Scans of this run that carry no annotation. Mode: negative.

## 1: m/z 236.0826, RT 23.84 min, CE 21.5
dominant | 178.0397 176.0244
major | 174.0088 71.1058
minor | 236.0803 103.9186 91.9301 63.0325
trace | 130.1347

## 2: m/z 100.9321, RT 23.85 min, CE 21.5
dominant | 100.9320
trace | 89.0504

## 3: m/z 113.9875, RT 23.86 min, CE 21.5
dominant | 69.9976 68.9942
minor | 113.9878
trace | 97.9298 93.9572

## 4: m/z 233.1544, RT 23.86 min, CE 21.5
dominant | 233.1542
trace | 167.8820 165.8349 88.8888

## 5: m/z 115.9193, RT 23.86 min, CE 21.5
dominant | 115.9193
minor | 99.9243
trace | 70.7779

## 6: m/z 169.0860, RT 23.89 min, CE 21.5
dominant | 68.8953
major | 125.0958
minor | 169.0859
trace | 115.9558 71.0486

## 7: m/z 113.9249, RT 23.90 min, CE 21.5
dominant | 113.9248 69.9976 68.9942
trace | 97.9301 59.0486

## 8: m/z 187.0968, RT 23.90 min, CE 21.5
dominant | 187.0967
major | 125.0957
minor | 159.8931 158.8922 71.1028 71.0988
trace | 143.8979 142.8974 129.1223 126.0984 115.9189 67.9556

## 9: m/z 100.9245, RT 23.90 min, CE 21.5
dominant | 100.9321
major | 100.9245 99.9243
trace | 101.0231 100.9667 100.9030

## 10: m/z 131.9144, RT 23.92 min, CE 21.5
dominant | 115.9193
trace | 100.9319 99.9242 70.1903

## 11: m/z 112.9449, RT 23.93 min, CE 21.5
dominant | 68.9942

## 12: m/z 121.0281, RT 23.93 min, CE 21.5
dominant | 121.0281
minor | 70.8370
trace | 94.0283 70.8411 66.3430 62.2038

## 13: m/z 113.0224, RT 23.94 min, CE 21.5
dominant | 68.9942

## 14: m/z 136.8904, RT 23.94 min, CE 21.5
dominant | 136.8905
minor | 93.0444 93.0332
trace | 92.9847

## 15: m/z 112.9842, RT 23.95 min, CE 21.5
dominant | 68.9942
minor | 112.9842

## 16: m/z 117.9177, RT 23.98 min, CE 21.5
dominant | 99.9243
major | 117.9177
minor | 100.9244
trace | 101.9225

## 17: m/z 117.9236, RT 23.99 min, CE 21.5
dominant | 117.9273
major | 99.9243
trace | 101.9226 100.9243

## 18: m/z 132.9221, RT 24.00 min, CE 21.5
dominant | 115.9193
minor | 132.9221
trace | 116.9195 100.9321 69.9225

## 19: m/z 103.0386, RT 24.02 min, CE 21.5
dominant | 57.0331
major | 103.0384
minor | 100.9242 59.0485

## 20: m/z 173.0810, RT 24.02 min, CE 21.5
dominant | 173.0808
major | 111.0801 70.0870 70.0827
minor | 129.8782
trace | 116.9273 115.9195 74.0698 59.0123 51.9370

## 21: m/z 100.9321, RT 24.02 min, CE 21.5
dominant | 100.9321
major | 100.9245 99.9243
trace | 101.0225 100.9663 100.9017

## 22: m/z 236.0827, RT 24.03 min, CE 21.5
dominant | 178.0399 176.0242
major | 236.0808 174.0085 71.1035
minor | 204.9395 203.9400 198.1552 103.9187 91.9302 51.9106

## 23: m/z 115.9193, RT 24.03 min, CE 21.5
dominant | 115.9193
minor | 99.9243

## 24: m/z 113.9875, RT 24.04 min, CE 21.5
dominant | 69.9976 68.9942
minor | 113.9876 97.9299 70.1044
trace | 59.0486

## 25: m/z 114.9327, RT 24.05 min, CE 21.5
dominant | 114.9327
major | 99.9243
minor | 97.9298 68.9942

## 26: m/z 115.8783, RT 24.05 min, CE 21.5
dominant | 99.9242
trace | 115.8810

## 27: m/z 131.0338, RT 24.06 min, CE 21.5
dominant | 113.9248
major | 99.9242
minor | 131.0338 87.0437 71.1040
trace | 71.0991 65.0805

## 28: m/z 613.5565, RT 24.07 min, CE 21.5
dominant | 613.5562
trace | 569.5651 521.2852 474.4392 451.3257 341.8960 212.0098 188.8309 170.1646 54.0598

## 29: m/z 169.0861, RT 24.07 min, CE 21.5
dominant | 125.0958
major | 169.0858 69.9809
trace | 125.0596 101.9704 97.0642 79.8911 63.9143

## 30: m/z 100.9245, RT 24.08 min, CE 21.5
dominant | 100.9246
minor | 69.9886

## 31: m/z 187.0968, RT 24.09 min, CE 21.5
dominant | 187.0968
major | 159.8927 125.0955
minor | 158.8920 143.8977 142.8968
trace | 116.9267 115.9192 113.9246 99.9242

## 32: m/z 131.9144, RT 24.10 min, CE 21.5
dominant | 115.9193
trace | 100.9319 99.9243

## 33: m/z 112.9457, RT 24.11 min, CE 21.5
dominant | 68.9942

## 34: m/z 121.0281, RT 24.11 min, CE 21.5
dominant | 121.0281
major | 69.8450
trace | 109.5088 106.4534 95.1830 69.8416 69.4629

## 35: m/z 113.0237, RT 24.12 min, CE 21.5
dominant | 68.9942

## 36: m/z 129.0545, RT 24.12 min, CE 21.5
dominant | 71.1035
major | 99.9243 85.0280
minor | 93.0459

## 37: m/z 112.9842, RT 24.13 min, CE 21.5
dominant | 68.9942
trace | 112.9841

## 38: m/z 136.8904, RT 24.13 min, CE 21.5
dominant | 136.8904
minor | 93.0329
trace | 93.0443 61.0840

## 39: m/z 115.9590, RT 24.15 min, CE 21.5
dominant | 99.9243
trace | 71.1028

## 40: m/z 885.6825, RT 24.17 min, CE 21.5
dominant | 70.4115
minor | 301.7982 277.6225 196.4150 137.1381 126.3525 105.0371 80.6807 62.5464

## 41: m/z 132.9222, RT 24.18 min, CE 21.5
dominant | 115.9193
minor | 132.9221
trace | 100.9322 69.9198

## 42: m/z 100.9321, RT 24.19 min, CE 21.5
dominant | 100.9321
major | 100.9246 99.9243
trace | 100.8993

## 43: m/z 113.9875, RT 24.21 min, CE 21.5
dominant | 69.9975 68.9942
minor | 113.9877 97.9299 70.0853
trace | 70.0810

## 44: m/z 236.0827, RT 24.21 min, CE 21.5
dominant | 178.0400
major | 176.0245
minor | 236.0820 204.9400 203.9400 187.8046 174.0077 126.8659 105.0424 103.9190 78.0728 53.0320

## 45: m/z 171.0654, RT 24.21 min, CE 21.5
dominant | 127.0756
major | 171.0652
minor | 152.0019 136.0791 127.0837 59.0210

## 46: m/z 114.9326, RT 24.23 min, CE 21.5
dominant | 114.9327
major | 99.9243 68.9942
trace | 111.0280 97.9297 73.9418 73.9377

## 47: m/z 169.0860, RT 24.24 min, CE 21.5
dominant | 125.0958
major | 169.0860
minor | 71.0486
trace | 57.9091

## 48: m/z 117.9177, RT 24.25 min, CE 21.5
dominant | 99.9243
major | 117.9177
minor | 100.9244
trace | 101.9226 70.9620

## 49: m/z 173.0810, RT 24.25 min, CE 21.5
dominant | 173.0809
major | 111.0801
minor | 145.0350 129.8778 115.9194 71.1039
trace | 150.1332 128.9379 86.9735

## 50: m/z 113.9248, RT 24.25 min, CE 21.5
dominant | 113.9248 69.9975 68.9942
minor | 97.9299
trace | 70.9305 70.9264

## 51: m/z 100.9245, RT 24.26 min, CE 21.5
dominant | 100.9321
major | 100.9245 99.9243
trace | 100.8982

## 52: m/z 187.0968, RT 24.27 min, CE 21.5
dominant | 187.0970
major | 125.0958
minor | 159.8926 158.8921 143.8976 142.8970
trace | 180.8444 126.0990 116.9279 115.9192 99.9243

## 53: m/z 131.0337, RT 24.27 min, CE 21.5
dominant | 113.9248
major | 99.9243 87.0436
minor | 131.0333 71.1040
trace | 69.9726 53.0097

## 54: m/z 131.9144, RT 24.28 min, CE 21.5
dominant | 115.9193
trace | 100.9321 99.9243

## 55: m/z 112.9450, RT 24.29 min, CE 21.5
dominant | 68.9942

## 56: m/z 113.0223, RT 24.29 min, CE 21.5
dominant | 68.9942

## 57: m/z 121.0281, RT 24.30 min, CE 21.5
dominant | 121.0281
minor | 70.7639
trace | 110.4038 104.2307 99.3485 87.9737 78.6477 56.3946 54.1365 53.9397

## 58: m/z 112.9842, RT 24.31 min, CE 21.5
dominant | 68.9942
trace | 112.9842

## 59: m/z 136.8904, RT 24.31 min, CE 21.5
dominant | 136.8905
minor | 93.0442 93.0332
trace | 103.8715

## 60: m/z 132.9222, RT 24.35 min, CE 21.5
dominant | 115.9193
minor | 132.9221
trace | 116.9194 100.9319

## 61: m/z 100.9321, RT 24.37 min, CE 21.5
dominant | 100.9321
trace | 71.0940

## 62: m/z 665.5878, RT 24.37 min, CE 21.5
dominant | 665.5873
trace | 621.6003 73.9558 72.0304 57.0004

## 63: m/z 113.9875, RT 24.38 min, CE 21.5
dominant | 69.9976 68.9942
minor | 113.9876
trace | 97.9298 59.0486

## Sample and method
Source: Solanum lycopersicum
MS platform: Thermo Q Exactive Plus Orbitrap
Preparation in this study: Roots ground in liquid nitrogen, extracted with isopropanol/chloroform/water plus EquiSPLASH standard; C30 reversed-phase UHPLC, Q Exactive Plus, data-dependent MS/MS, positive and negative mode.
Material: roots
Method: C30 reversed phase, negative mode
Extract: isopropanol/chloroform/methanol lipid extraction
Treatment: control (no waterlogging)
Strain: Moneymaker
Dataset: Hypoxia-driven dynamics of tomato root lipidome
